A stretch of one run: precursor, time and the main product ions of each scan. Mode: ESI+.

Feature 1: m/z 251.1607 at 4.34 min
m/z, RelativeIntensity (%)
145.1050, 20
174.1311, 23
177.1354, 19
181.0830, 20
217.0880, 25
233.1214, 18
233.1518, 16
235.1680, 22
249.1447, 27
251.1590, 100

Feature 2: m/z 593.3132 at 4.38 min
m/z, RelativeIntensity (%)
232.0591, 39
238.1473, 42
312.0797, 42
321.1636, 40
350.2022, 38
365.1347, 100
365.1833, 47
366.1500, 64
591.3069, 84
591.3619, 61

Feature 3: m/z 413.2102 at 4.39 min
m/z, RelativeIntensity (%)
170.9963, 23
178.8669, 22
243.1740, 36
295.2324, 24
320.1088, 24
331.2685, 23
375.2589, 22
402.7453, 24
411.1946, 27
413.2122, 100

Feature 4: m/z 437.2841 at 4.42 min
m/z, RelativeIntensity (%)
135.0781, 18
223.1057, 18
233.0532, 17
248.0430, 18
348.8291, 16
385.6981, 20
401.2686, 20
417.2400, 20
435.2446, 34
437.2881, 100

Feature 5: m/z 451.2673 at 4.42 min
m/z, RelativeIntensity (%)
111.0825, 31
181.1178, 36
291.1631, 34
368.1063, 34
413.0760, 34
417.2734, 30
418.8320, 36
448.3360, 31
449.2062, 31
449.2505, 100

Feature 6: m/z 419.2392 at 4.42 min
m/z, RelativeIntensity (%)
153.0953, 40
167.0698, 52
261.1162, 37
323.1463, 36
371.1407, 41
399.1999, 35
409.1051, 38
417.1433, 42
417.2368, 35
419.2444, 100

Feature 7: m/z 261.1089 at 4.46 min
m/z, RelativeIntensity (%)
115.9983, 5
127.0740, 6
135.0481, 7
143.9947, 5
153.9362, 6
175.8821, 6
205.0401, 6
215.0927, 7
221.1095, 7
261.1104, 100

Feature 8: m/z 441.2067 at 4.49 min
m/z, RelativeIntensity (%)
159.1381, 16
209.9513, 19
211.0920, 25
245.1177, 12
262.1143, 19
337.1557, 17
385.2878, 13
410.1244, 15
438.3163, 15
441.2091, 100

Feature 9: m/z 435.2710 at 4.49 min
m/z, RelativeIntensity (%)
198.9697, 23
246.9847, 25
290.1350, 27
335.1942, 29
338.1542, 23
383.2162, 24
412.0533, 23
415.1296, 23
433.2584, 40
435.2654, 100

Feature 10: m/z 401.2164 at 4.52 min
m/z, RelativeIntensity (%)
135.0596, 21
147.0969, 21
183.0811, 25
246.1531, 23
274.1558, 23
281.0901, 25
310.1662, 29
382.1256, 21
389.1610, 28
401.2157, 100

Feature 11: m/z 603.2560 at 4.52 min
m/z, RelativeIntensity (%)
92.8573, 16
154.0102, 12
202.9931, 12
261.1056, 30
261.1450, 13
303.1175, 16
363.1851, 20
365.1356, 100
365.1876, 20
366.1392, 26

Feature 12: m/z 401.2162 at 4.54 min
m/z, RelativeIntensity (%)
106.0720, 38
163.0762, 38
195.0888, 41
260.1519, 40
284.0575, 41
287.1318, 45
360.1415, 38
381.1939, 43
399.1888, 41
401.2178, 100

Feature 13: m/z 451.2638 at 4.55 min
m/z, RelativeIntensity (%)
85.0188, 24
170.0941, 24
216.9470, 21
247.7605, 21
293.1528, 24
377.1943, 22
391.2444, 25
397.2354, 22
449.2442, 59
451.2639, 100

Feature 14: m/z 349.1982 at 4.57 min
m/z, RelativeIntensity (%)
127.0086, 32
215.0630, 34
222.0244, 34
249.0465, 34
277.0664, 37
293.2139, 60
327.1652, 38
333.2151, 31
345.8534, 32
349.1993, 100

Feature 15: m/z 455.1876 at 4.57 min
m/z, RelativeIntensity (%)
123.0473, 28
143.0621, 26
213.1322, 27
303.0734, 28
307.1201, 27
387.9951, 30
401.1840, 27
453.2075, 100
453.2602, 47
455.1910, 83

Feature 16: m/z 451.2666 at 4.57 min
m/z, RelativeIntensity (%)
155.1012, 23
211.1551, 21
217.1550, 23
227.0587, 20
233.1543, 24
311.1760, 19
349.1964, 23
433.2588, 23
448.2212, 21
451.2669, 100

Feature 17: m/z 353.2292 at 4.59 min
m/z, RelativeIntensity (%)
159.9499, 11
167.0757, 15
236.0996, 14
291.1932, 12
317.2080, 13
318.2805, 13
336.2129, 12
341.1137, 12
341.2975, 12
353.2282, 100

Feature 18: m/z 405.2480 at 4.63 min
m/z, RelativeIntensity (%)
105.0272, 12
217.1422, 20
227.1310, 22
229.1411, 15
246.1438, 12
267.9724, 11
369.2271, 24
370.1787, 13
387.2387, 100
388.2462, 12

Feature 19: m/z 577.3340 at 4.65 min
m/z, RelativeIntensity (%)
235.0400, 45
297.1677, 41
308.1926, 40
309.1648, 44
311.0820, 41
337.1032, 100
365.1394, 66
541.3759, 44
575.3235, 96
577.3265, 55

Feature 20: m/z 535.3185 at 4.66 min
m/z, RelativeIntensity (%)
163.0893, 19
227.1343, 25
261.1517, 22
295.1469, 19
305.1046, 18
400.1532, 20
417.2369, 18
456.0135, 18
515.2737, 18
535.3198, 100

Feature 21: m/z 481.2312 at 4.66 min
m/z, RelativeIntensity (%)
151.1193, 83
263.0883, 70
281.1371, 80
304.1944, 72
312.0974, 72
387.2477, 75
441.4680, 90
449.1625, 72
479.2904, 89
481.2352, 100

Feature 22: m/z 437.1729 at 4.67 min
m/z, RelativeIntensity (%)
165.0958, 16
207.1403, 13
250.1540, 14
337.8688, 13
351.1565, 19
398.0855, 13
399.2937, 13
423.4476, 14
435.2359, 26
435.2688, 100

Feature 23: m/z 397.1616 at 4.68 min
m/z, RelativeIntensity (%)
121.0314, 36
123.0454, 48
176.1276, 33
238.0705, 36
245.1182, 48
246.1189, 48
261.1066, 31
361.1021, 33
395.2403, 52
397.1621, 100

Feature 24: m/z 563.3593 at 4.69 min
m/z, RelativeIntensity (%)
249.1099, 28
277.9158, 30
337.1044, 64
355.3160, 28
363.1873, 36
463.2523, 29
541.6814, 29
560.2796, 29
561.3309, 40
563.3533, 100

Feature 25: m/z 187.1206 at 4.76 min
m/z, RelativeIntensity (%)
96.0235, 44
112.9107, 22
123.0872, 41
125.0986, 32
132.1676, 36
141.9574, 40
143.0479, 33
143.1075, 35
170.9492, 33
187.1205, 100

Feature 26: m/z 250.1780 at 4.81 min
m/z, RelativeIntensity (%)
176.9686, 91
179.0026, 61
189.7798, 76
205.0117, 91
209.1590, 63
216.1877, 96
221.0059, 65
233.1063, 67
239.1214, 100
248.1747, 76

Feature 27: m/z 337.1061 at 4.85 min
m/z, RelativeIntensity (%)
133.1026, 14
143.0334, 15
167.0703, 17
224.1796, 17
227.0496, 14
298.0836, 13
319.1328, 14
335.1831, 25
335.2242, 15
337.1050, 100

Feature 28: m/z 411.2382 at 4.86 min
m/z, RelativeIntensity (%)
97.0657, 30
111.0822, 32
143.0334, 34
151.0454, 34
255.1613, 43
278.9745, 30
301.1360, 31
377.1648, 30
409.2502, 30
411.2332, 100

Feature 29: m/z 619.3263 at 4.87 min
m/z, RelativeIntensity (%)
231.1348, 25
275.2045, 19
374.2024, 20
493.3370, 25
541.6249, 24
580.2930, 29
585.3238, 22
616.3425, 20
617.3613, 39
619.3301, 100

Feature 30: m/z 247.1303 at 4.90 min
m/z, RelativeIntensity (%)
97.8616, 29
136.1604, 6
137.9313, 26
156.1641, 37
179.8662, 25
187.0775, 24
203.1490, 26
205.1397, 27
245.0991, 34
247.1325, 100

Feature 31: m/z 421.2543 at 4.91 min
m/z, RelativeIntensity (%)
153.0951, 36
165.0086, 29
185.0305, 29
227.1010, 51
311.1307, 32
352.0965, 34
353.1281, 34
365.1714, 42
418.2290, 32
419.2682, 100

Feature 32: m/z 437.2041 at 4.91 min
m/z, RelativeIntensity (%)
179.0850, 44
182.0886, 38
210.0866, 44
281.2769, 45
285.3438, 41
325.9786, 47
377.0611, 41
421.2226, 38
435.2269, 66
435.2674, 100

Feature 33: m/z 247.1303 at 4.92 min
m/z, RelativeIntensity (%)
111.0887, 46
145.0954, 29
170.8791, 36
171.0717, 47
195.0723, 34
206.9941, 41
224.7497, 41
227.0921, 53
245.0988, 43
247.1308, 100

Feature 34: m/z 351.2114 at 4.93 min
m/z, RelativeIntensity (%)
179.1064, 21
222.1642, 21
254.9394, 23
258.9337, 25
268.1973, 21
332.7443, 21
333.1111, 30
341.7245, 30
349.1989, 52
351.2150, 100

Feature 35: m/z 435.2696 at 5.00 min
m/z, RelativeIntensity (%)
183.0649, 15
189.1085, 16
246.1124, 16
254.1327, 15
261.1642, 17
357.3559, 15
415.2670, 14
417.2649, 24
433.2566, 35
435.2720, 100

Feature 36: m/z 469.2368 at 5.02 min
m/z, RelativeIntensity (%)
95.0567, 23
114.8734, 28
131.0854, 23
151.1095, 27
277.1433, 25
347.1806, 23
365.1262, 29
399.2180, 28
453.3312, 28
469.2373, 100

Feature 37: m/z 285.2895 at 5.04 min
m/z, RelativeIntensity (%)
142.0405, 12
171.0301, 21
175.0515, 12
210.0781, 10
230.1286, 12
240.2298, 35
241.0988, 12
258.2552, 11
267.0317, 12
285.2892, 100

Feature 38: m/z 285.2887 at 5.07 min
m/z, RelativeIntensity (%)
113.0229, 55
119.0991, 50
124.1229, 47
133.0616, 43
197.0930, 43
205.1769, 49
207.1173, 40
218.8482, 46
229.1605, 43
285.2903, 100

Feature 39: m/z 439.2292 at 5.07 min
m/z, RelativeIntensity (%)
109.1069, 20
247.0346, 18
268.1583, 20
291.2344, 18
332.2653, 21
353.2369, 18
392.2574, 20
421.0386, 24
436.8963, 30
439.2295, 100

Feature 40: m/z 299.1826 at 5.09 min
m/z, RelativeIntensity (%)
193.1231, 10
214.8972, 9
231.8833, 10
235.0857, 11
254.2504, 11
257.2450, 11
259.2542, 9
279.2347, 10
282.2829, 10
299.1835, 100

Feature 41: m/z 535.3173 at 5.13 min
m/z, RelativeIntensity (%)
184.0734, 54
224.2188, 47
265.1777, 45
277.1894, 47
335.1827, 71
419.2458, 61
478.9743, 48
518.3318, 47
533.2730, 67
533.3259, 100

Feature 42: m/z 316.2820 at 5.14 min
m/z, RelativeIntensity (%)
109.0569, 29
139.1072, 25
140.9773, 28
149.0590, 26
150.0664, 28
170.1565, 27
262.2074, 40
280.2645, 100
281.2550, 28
282.2524, 27

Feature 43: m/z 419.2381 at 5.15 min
m/z, RelativeIntensity (%)
136.9745, 21
193.1561, 25
217.1465, 20
230.1164, 22
245.1454, 23
258.2422, 21
303.1812, 24
319.0623, 24
361.1925, 21
419.2351, 100

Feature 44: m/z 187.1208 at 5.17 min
m/z, RelativeIntensity (%)
115.0568, 32
143.9587, 32
144.9970, 28
163.1119, 14
170.1564, 30
187.1198, 100

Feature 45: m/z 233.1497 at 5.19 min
m/z, RelativeIntensity (%)
105.0373, 26
117.0142, 21
122.0361, 20
135.0571, 31
137.1236, 24
193.0923, 29
199.0675, 27
207.0568, 24
219.0157, 14
233.1508, 100

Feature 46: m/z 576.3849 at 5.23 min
m/z, RelativeIntensity (%)
191.1007, 87
197.1375, 95
262.1107, 79
298.2044, 84
316.2881, 93
321.1739, 80
369.2753, 95
455.7578, 95
460.4267, 100
525.3152, 87

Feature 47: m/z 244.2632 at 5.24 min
m/z, RelativeIntensity (%)
98.9773, 9
109.9693, 12
119.0144, 8
135.0517, 15
139.8948, 14
184.0708, 10
244.2630, 100

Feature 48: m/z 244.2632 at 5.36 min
m/z, RelativeIntensity (%)
106.9472, 15
133.1053, 14
143.1028, 13
151.1096, 14
197.1545, 16
205.1284, 14
213.1355, 14
226.2561, 14
227.1642, 15
244.2632, 100

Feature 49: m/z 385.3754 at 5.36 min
m/z, RelativeIntensity (%)
322.1166, 35
322.3106, 60
339.3062, 56
340.3217, 42
361.8665, 37
365.2250, 34
376.6595, 34
383.2045, 45
383.3665, 83
385.3764, 100

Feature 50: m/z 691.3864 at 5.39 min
m/z, RelativeIntensity (%)
128.9180, 33
247.1345, 30
256.1228, 36
347.2396, 32
365.1450, 36
379.1510, 30
611.4975, 33
619.2491, 30
652.5272, 36
691.3799, 100

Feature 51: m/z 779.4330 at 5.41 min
m/z, RelativeIntensity (%)
227.0561, 44
229.1453, 45
241.0987, 64
295.0988, 58
331.1125, 44
371.2173, 49
437.1998, 100
635.3235, 61
741.4391, 47
777.3876, 63

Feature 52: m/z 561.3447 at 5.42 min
m/z, RelativeIntensity (%)
243.1272, 87
324.0161, 71
338.8130, 76
373.2209, 90
402.1182, 98
403.1965, 81
526.2695, 76
552.3177, 100
559.1822, 86
559.2727, 73

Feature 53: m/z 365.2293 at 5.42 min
m/z, RelativeIntensity (%)
131.9207, 49
194.8972, 52
199.2504, 53
288.0738, 57
291.9514, 57
355.1358, 52
363.1726, 76
363.2127, 65
363.2534, 54
365.2323, 100

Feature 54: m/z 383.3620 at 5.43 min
m/z, RelativeIntensity (%)
121.1034, 36
175.1487, 39
177.1299, 48
181.0479, 37
223.2332, 37
247.0655, 39
287.1857, 38
320.1580, 47
322.2892, 44
383.3588, 100

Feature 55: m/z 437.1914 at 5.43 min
m/z, RelativeIntensity (%)
145.0976, 24
161.9699, 28
195.1082, 26
227.1309, 22
294.1350, 32
322.2090, 24
327.2554, 25
379.2089, 24
435.2720, 100
437.1921, 64

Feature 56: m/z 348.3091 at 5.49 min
m/z, RelativeIntensity (%)
112.0917, 38
117.0725, 42
147.1260, 32
173.0350, 30
173.9840, 39
192.1037, 38
239.1538, 38
307.2672, 37
330.3007, 30
348.3133, 100

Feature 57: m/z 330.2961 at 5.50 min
m/z, RelativeIntensity (%)
211.2101, 12
218.1071, 10
225.2128, 10
264.2699, 13
294.2791, 100
295.2830, 27
311.3492, 12
312.2910, 20
324.2030, 12
330.2984, 25

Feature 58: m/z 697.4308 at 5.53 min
m/z, RelativeIntensity (%)
164.0768, 45
212.1081, 45
279.1181, 42
286.2693, 46
345.0846, 61
359.2397, 46
366.2259, 50
381.2585, 43
413.2943, 47
679.4202, 100

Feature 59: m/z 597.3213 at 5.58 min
m/z, RelativeIntensity (%)
226.9478, 29
251.1239, 31
293.2207, 29
303.1566, 24
305.1386, 26
333.1759, 25
408.2190, 34
448.2718, 25
595.3491, 38
597.3148, 100

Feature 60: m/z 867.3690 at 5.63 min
m/z, RelativeIntensity (%)
105.9880, 6
250.0750, 6
289.1151, 6
393.3892, 7
449.2434, 8
449.3138, 7
453.1664, 100
454.1642, 26
455.1739, 12
456.1715, 8

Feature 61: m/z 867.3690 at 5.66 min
m/z, RelativeIntensity (%)
122.1463, 11
166.0716, 10
215.1716, 10
293.1669, 11
351.2049, 11
453.1674, 100
454.1741, 38
455.1689, 19
681.2376, 10
864.4775, 12

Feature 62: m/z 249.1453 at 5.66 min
m/z, RelativeIntensity (%)
121.0664, 74
135.0296, 66
135.0504, 57
158.9624, 60
198.0891, 84
202.0699, 100
205.1542, 69
213.1298, 76
219.1163, 69
247.1723, 62

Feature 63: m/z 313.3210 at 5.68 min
m/z, RelativeIntensity (%)
135.0897, 39
149.0629, 100
155.0222, 50
165.1162, 53
268.2650, 61
294.2803, 72
298.2458, 48
303.1331, 52
306.3643, 45
311.2856, 44

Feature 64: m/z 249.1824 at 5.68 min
m/z, RelativeIntensity (%)
120.0590, 37
135.0529, 64
135.0712, 31
136.0677, 32
158.9674, 33
215.1482, 30
220.9408, 39
229.9928, 34
247.1304, 38
249.1858, 100

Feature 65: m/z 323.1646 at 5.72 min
m/z, RelativeIntensity (%)
98.9852, 29
107.0495, 27
114.0493, 32
165.0675, 36
191.0898, 25
230.1285, 36
269.1140, 24
321.1086, 28
321.2048, 42
323.1633, 100

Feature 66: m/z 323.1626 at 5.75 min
m/z, RelativeIntensity (%)
145.0979, 27
154.9430, 28
161.0571, 29
195.0975, 29
223.8616, 28
255.3083, 36
285.2845, 29
308.2902, 30
321.1122, 100
321.2065, 29

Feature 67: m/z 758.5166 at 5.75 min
m/z, RelativeIntensity (%)
92.0880, 42
132.9905, 40
191.0240, 38
276.2296, 40
441.3091, 38
447.3127, 57
493.2761, 50
662.4186, 52
754.8569, 40
755.4102, 100

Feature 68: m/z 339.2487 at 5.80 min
m/z, RelativeIntensity (%)
93.0667, 32
111.0784, 31
126.0866, 31
194.0926, 29
205.1174, 30
256.9140, 29
291.1805, 29
336.8528, 35
337.1026, 100
337.1561, 31

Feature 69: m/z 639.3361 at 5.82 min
m/z, RelativeIntensity (%)
265.1748, 33
282.2735, 38
333.3294, 37
337.1049, 100
338.1134, 79
370.2443, 36
401.2410, 37
412.2029, 39
468.2159, 38
637.4111, 42

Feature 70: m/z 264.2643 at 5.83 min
m/z, RelativeIntensity (%)
119.0905, 30
132.8873, 29
134.8401, 29
203.1834, 45
221.9124, 47
223.0999, 26
238.3010, 28
244.9931, 34
249.1823, 28
264.2658, 100

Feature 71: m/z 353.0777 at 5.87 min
m/z, RelativeIntensity (%)
147.0824, 28
243.8166, 23
263.2398, 20
274.1064, 25
290.2229, 24
311.1292, 100
312.1287, 25
333.2381, 20
351.1209, 40
353.0805, 49

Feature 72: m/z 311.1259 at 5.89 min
m/z, RelativeIntensity (%)
105.0342, 19
125.0581, 13
142.9325, 29
144.9323, 15
149.0603, 22
266.9371, 14
291.1967, 10
296.2973, 22
309.2178, 11
311.1265, 100

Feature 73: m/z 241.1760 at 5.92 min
m/z, RelativeIntensity (%)
113.0586, 22
115.0759, 28
135.0848, 20
137.1375, 21
149.0877, 22
153.1270, 27
177.1324, 21
179.0581, 20
239.1183, 16
241.1774, 100

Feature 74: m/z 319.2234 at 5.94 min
m/z, RelativeIntensity (%)
143.1050, 21
197.0117, 25
203.1772, 19
277.1428, 21
280.2261, 62
281.2499, 23
301.2192, 18
317.2373, 18
317.3215, 56
319.2260, 100

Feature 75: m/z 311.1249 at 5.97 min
m/z, RelativeIntensity (%)
97.0658, 14
107.0850, 20
158.9044, 19
197.0201, 18
249.2226, 16
278.2838, 17
279.7000, 19
296.2900, 36
309.1431, 15
311.1244, 100

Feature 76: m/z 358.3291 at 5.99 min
m/z, RelativeIntensity (%)
135.0941, 40
149.0610, 33
177.1299, 39
207.0883, 46
213.1178, 39
246.2309, 41
295.1506, 44
320.8421, 37
322.3136, 100
340.2792, 42

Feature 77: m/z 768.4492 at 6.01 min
m/z, RelativeIntensity (%)
205.1199, 44
223.1028, 52
407.1969, 45
430.9220, 52
510.3517, 52
711.6902, 63
764.4525, 100
765.4458, 45
768.4512, 69
768.4576, 60

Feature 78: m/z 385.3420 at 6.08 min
m/z, RelativeIntensity (%)
130.0914, 38
241.1668, 34
269.2415, 34
275.1323, 39
322.3148, 50
338.3005, 34
350.8878, 39
357.2546, 35
383.2829, 37
385.3422, 100

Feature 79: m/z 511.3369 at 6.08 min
m/z, RelativeIntensity (%)
147.0415, 40
151.9842, 53
231.1322, 41
251.1560, 40
317.2024, 42
326.9391, 41
383.7500, 40
435.2255, 49
490.9491, 49
511.3409, 100

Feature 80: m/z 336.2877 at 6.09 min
m/z, RelativeIntensity (%)
142.0809, 43
201.1259, 47
203.9699, 58
223.2157, 49
236.1794, 41
241.7328, 49
267.1521, 46
277.1366, 40
292.1998, 46
334.2085, 100

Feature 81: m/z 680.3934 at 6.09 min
m/z, RelativeIntensity (%)
173.1109, 26
196.9394, 30
221.1165, 25
312.1429, 25
337.1075, 78
365.1327, 100
427.0429, 39
586.6593, 28
637.8920, 27
677.4330, 34

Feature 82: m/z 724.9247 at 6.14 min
m/z, RelativeIntensity (%)
183.1053, 20
592.2885, 19
608.3173, 21
658.3771, 29
708.4386, 22
721.4337, 41
722.4023, 41
722.4452, 37
723.3823, 30
724.9171, 100

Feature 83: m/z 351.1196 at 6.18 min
m/z, RelativeIntensity (%)
149.0562, 12
163.9135, 12
189.1685, 11
205.1196, 10
215.0982, 11
248.1836, 11
276.1496, 10
297.1980, 15
349.1928, 18
351.1198, 100

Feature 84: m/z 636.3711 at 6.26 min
m/z, RelativeIntensity (%)
165.0928, 60
184.0690, 64
289.1621, 40
309.2690, 44
319.2219, 55
365.1351, 71
365.9474, 42
443.3508, 45
633.3536, 57
636.3646, 100

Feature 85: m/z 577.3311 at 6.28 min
m/z, RelativeIntensity (%)
171.1155, 42
191.7806, 39
255.1803, 33
261.1047, 51
273.1411, 35
346.2123, 51
445.3013, 31
575.2870, 55
575.3454, 37
577.3326, 100

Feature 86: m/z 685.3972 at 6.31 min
m/z, RelativeIntensity (%)
97.0638, 71
142.8599, 66
143.0860, 63
229.1210, 70
337.1126, 70
355.1487, 90
356.1585, 100
371.1249, 73
389.1371, 64
682.3331, 62

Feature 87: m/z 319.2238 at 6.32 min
m/z, RelativeIntensity (%)
133.1029, 34
181.0374, 33
262.0078, 20
299.3055, 26
301.2063, 25
302.2152, 17
307.9409, 11
317.1703, 13
317.2092, 27
319.2282, 100

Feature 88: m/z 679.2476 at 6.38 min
m/z, RelativeIntensity (%)
161.1276, 17
335.1691, 18
337.1082, 78
338.1136, 32
339.2196, 21
365.1369, 100
366.1360, 23
488.3149, 17
653.3867, 19
677.4557, 28

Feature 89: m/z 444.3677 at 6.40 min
m/z, RelativeIntensity (%)
105.0719, 19
219.0716, 15
220.1334, 17
273.1315, 13
298.2110, 16
303.1878, 14
385.2869, 15
390.2213, 16
442.2493, 21
444.3644, 100

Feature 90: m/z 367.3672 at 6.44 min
m/z, RelativeIntensity (%)
209.1212, 9
313.1702, 7
314.6795, 8
322.3046, 9
327.0647, 7
364.2514, 7
364.9127, 8
365.0876, 8
365.1357, 100
367.3708, 56

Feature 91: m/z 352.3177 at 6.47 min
m/z, RelativeIntensity (%)
107.0674, 41
237.0791, 33
243.2075, 41
293.0912, 42
301.2398, 36
310.3058, 100
310.3410, 46
331.3003, 36
332.8744, 38
350.1493, 46

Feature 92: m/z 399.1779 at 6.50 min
m/z, RelativeIntensity (%)
105.0514, 11
142.9358, 19
163.0690, 11
239.1643, 12
283.2525, 13
294.1278, 16
311.1933, 11
313.1098, 11
321.8871, 11
399.1770, 100

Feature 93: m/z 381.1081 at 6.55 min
m/z, RelativeIntensity (%)
100.9472, 26
105.0291, 22
171.1001, 20
251.1965, 29
253.2512, 23
299.2396, 21
325.1452, 25
341.1687, 25
379.1545, 23
381.1125, 100

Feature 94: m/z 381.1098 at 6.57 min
m/z, RelativeIntensity (%)
105.0310, 27
124.0782, 15
248.2427, 23
271.1577, 13
307.2034, 19
316.0078, 20
322.3299, 13
379.2314, 17
379.2764, 20
381.1108, 100

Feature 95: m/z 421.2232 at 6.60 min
m/z, RelativeIntensity (%)
97.1012, 4
207.1622, 4
219.1898, 4
314.6798, 4
316.2918, 5
320.0836, 4
341.2652, 100
342.2696, 27
343.2941, 4
421.2254, 24

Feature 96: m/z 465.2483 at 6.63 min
m/z, RelativeIntensity (%)
214.1422, 7
227.1959, 13
239.9445, 8
319.1161, 8
339.1469, 8
365.2252, 8
385.2920, 100
386.2993, 31
387.3038, 8
429.2440, 8

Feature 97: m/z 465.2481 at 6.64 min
m/z, RelativeIntensity (%)
149.1342, 13
317.1882, 10
381.3831, 10
385.2915, 100
385.3542, 12
386.2966, 31
387.2925, 12
424.1317, 9
451.3518, 12
462.2570, 9

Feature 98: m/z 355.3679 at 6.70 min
m/z, RelativeIntensity (%)
123.0585, 13
243.7419, 21
271.1584, 14
324.1700, 13
324.3248, 19
335.2065, 14
336.1984, 13
339.1517, 13
353.1990, 14
355.3677, 100

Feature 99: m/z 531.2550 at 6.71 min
m/z, RelativeIntensity (%)
142.9385, 8
227.0620, 8
227.1229, 9
241.1820, 8
271.1617, 8
294.2068, 10
498.3632, 11
529.3419, 21
529.6672, 10
531.2607, 100

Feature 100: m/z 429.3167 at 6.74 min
m/z, RelativeIntensity (%)
203.1349, 15
228.9885, 19
261.1128, 22
305.8626, 19
319.1827, 20
328.2104, 18
369.3796, 18
411.2169, 16
427.3923, 18
429.3171, 100

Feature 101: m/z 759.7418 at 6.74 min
m/z, RelativeIntensity (%)
346.4093, 7
351.1747, 8
379.2130, 7
391.3665, 100
392.3717, 25
393.3616, 8
395.1101, 8
543.1457, 8
694.4590, 7
741.8972, 7

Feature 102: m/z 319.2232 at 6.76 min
m/z, RelativeIntensity (%)
80.9112, 11
84.9877, 11
105.0701, 16
135.0527, 13
161.1101, 13
300.2567, 15
302.1358, 11
317.2118, 28
317.2721, 13
319.2242, 100

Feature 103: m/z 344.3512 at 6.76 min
m/z, RelativeIntensity (%)
99.0665, 20
105.0295, 52
106.0414, 25
163.0781, 49
164.8375, 20
294.9314, 19
295.9337, 24
309.3431, 20
326.3382, 46
344.3519, 100

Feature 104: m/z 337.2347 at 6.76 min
m/z, RelativeIntensity (%)
111.1077, 21
127.1076, 17
142.9362, 19
183.8738, 19
207.0940, 18
278.2378, 18
291.2004, 21
329.1995, 24
335.2342, 20
337.2369, 100

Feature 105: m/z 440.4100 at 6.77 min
m/z, RelativeIntensity (%)
153.1421, 36
205.9874, 28
283.2611, 84
307.0301, 27
329.1381, 26
385.1549, 23
424.2834, 29
436.7508, 24
438.2647, 28
440.4086, 100

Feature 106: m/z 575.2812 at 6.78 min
m/z, RelativeIntensity (%)
113.0949, 4
254.9269, 5
265.1019, 6
363.2424, 5
412.2069, 4
536.4874, 4
571.8626, 4
573.4180, 5
573.6680, 4
575.2874, 100

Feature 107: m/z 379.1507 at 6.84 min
m/z, RelativeIntensity (%)
133.1029, 9
180.1173, 11
277.2126, 10
296.8278, 9
339.1464, 18
359.1604, 9
374.2451, 10
377.2328, 9
377.2652, 11
379.1516, 100

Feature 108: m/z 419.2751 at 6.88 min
m/z, RelativeIntensity (%)
101.0653, 4
133.0868, 4
163.0738, 5
199.1239, 5
343.7399, 5
347.1098, 5
391.0518, 4
398.2638, 4
417.3828, 3
419.2781, 100

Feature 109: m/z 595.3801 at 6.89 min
m/z, RelativeIntensity (%)
149.0733, 21
155.0741, 22
221.1329, 21
293.1325, 20
400.1368, 22
571.3194, 19
576.5215, 19
576.8274, 19
593.3215, 23
595.3801, 100

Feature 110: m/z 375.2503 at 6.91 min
m/z, RelativeIntensity (%)
125.1359, 18
149.1338, 15
189.0179, 17
195.1248, 19
203.9978, 16
267.7537, 17
299.1052, 16
336.7091, 15
354.3442, 24
375.2491, 100

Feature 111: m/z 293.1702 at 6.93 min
m/z, RelativeIntensity (%)
105.0700, 20
109.1047, 17
127.1075, 14
160.1387, 10
197.1375, 14
247.1344, 9
257.2292, 20
276.7719, 12
291.1151, 15
293.1733, 100

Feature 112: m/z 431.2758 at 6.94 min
m/z, RelativeIntensity (%)
120.1024, 17
192.2304, 18
311.2953, 92
312.2976, 40
313.2994, 17
314.2973, 17
349.2154, 18
351.1857, 18
365.2207, 19
431.2797, 100

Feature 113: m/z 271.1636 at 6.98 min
m/z, RelativeIntensity (%)
135.1152, 41
153.9610, 41
192.1756, 44
197.1881, 40
206.9599, 35
223.1415, 38
269.3135, 16
271.1667, 100

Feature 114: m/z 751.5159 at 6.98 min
m/z, RelativeIntensity (%)
291.2108, 7
324.9522, 9
413.4646, 7
426.3853, 8
514.3526, 8
623.3828, 6
666.3073, 7
691.2695, 7
749.4987, 7
751.5131, 100

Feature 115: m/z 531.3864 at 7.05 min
m/z, RelativeIntensity (%)
251.1680, 4
271.3055, 5
414.9500, 5
421.2990, 5
442.2491, 5
471.3594, 5
509.2944, 6
528.3251, 4
529.3000, 6
531.3843, 100

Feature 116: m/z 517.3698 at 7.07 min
m/z, RelativeIntensity (%)
166.9498, 5
171.1367, 6
254.1550, 6
280.1498, 5
293.1837, 5
320.1405, 6
466.1590, 5
514.3159, 6
515.3560, 5
517.3706, 100

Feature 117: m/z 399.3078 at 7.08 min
m/z, RelativeIntensity (%)
106.0291, 5
227.1131, 5
280.3164, 4
287.2771, 5
336.2096, 6
339.2638, 5
363.9213, 6
365.7309, 5
393.2946, 5
399.3072, 100

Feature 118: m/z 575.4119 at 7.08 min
m/z, RelativeIntensity (%)
226.1662, 7
382.2073, 7
412.2065, 9
413.2861, 12
453.3945, 8
491.2355, 8
572.6476, 9
573.1979, 8
573.3385, 17
575.4114, 100

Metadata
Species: Homo sapiens
Instrument: maXis
Method: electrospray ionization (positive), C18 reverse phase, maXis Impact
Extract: ethanol-water (1:1)
Material: skin swab
Clinical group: healthy
Project: 3D molecular analysis of skin surface -man -Woman. MS/MS Data
